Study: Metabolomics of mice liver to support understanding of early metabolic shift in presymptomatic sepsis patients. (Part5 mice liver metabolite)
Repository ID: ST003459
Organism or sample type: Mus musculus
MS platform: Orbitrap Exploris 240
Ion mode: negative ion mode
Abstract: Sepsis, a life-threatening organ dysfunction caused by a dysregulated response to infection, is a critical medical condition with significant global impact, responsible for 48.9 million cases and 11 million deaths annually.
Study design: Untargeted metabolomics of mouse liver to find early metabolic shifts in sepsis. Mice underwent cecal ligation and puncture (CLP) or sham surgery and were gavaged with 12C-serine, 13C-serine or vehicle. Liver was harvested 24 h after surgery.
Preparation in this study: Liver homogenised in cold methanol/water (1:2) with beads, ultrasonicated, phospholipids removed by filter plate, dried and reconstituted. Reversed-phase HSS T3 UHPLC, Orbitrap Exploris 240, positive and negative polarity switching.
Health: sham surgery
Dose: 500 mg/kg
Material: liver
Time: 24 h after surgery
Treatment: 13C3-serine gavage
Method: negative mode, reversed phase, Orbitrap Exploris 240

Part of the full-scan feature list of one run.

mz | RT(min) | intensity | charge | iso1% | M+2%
187.978 | 2.10 | 1.9e5 | 1 | 9 | -
268.978 | 2.10 | 1.8e5 | - | - | -
188.949 | 2.10 | 1.6e5 | - | - | -
229.952 | 2.10 | 1.6e5 | 1 | 13 | 15
91.031 | 2.10 | 1.4e5 | - | - | -
229.972 | 2.10 | 1.4e5 | - | - | -
313.005 | 2.10 | 1.2e5 | - | - | -
203.014 | 2.10 | 1.2e5 | - | - | -
89.028 | 2.10 | 1.1e5 | - | - | -
144.959 | 2.10 | 1.0e5 | - | - | -
332.900 | 2.10 | 1.0e5 | 1 | 17 | 30
420.916 | 2.10 | 1.0e5 | 1 | 32 | -
180.917 | 2.10 | 1.0e5 | - | - | -
89.027 | 2.10 | 7.9e4 | - | - | -
185.963 | 2.10 | 7.9e4 | - | - | -
87.009 | 2.10 | 6.9e4 | - | - | -
214.897 | 2.10 | 5.8e4 | - | - | -
375.918 | 2.10 | 5.8e4 | - | - | -
242.979 | 2.10 | 5.7e4 | - | - | -
227.973 | 2.10 | 5.6e4 | - | - | -
201.038 | 2.10 | 5.6e4 | - | - | -
188.921 | 2.10 | 5.0e4 | - | - | -
376.926 | 2.10 | 4.9e4 | - | - | -
89.020 | 2.10 | 4.9e4 | - | - | -
367.869 | 2.10 | 4.9e4 | - | - | -
71.014 | 2.10 | 4.7e4 | - | - | -
346.880 | 2.11 | 1.9e5 | 1 | 18 | -
392.886 | 2.11 | 7.0e4 | 1 | 17 | -
179.928 | 2.11 | 6.2e4 | - | - | -
143.952 | 2.11 | 4.7e4 | - | - | -
535.829 | 2.11 | 4.3e4 | 1 | 34 | -
213.889 | 2.12 | 3.1e5 | - | - | -
215.886 | 2.12 | 2.0e5 | - | - | -
201.957 | 2.12 | 1.4e5 | - | - | -
169.899 | 2.12 | 8.5e4 | - | - | -
262.909 | 2.12 | 8.3e4 | - | - | -
157.968 | 2.12 | 7.3e4 | - | - | -
334.880 | 2.12 | 6.3e4 | - | - | -
172.947 | 2.12 | 6.0e4 | - | - | -
260.908 | 2.12 | 6.0e4 | - | - | -
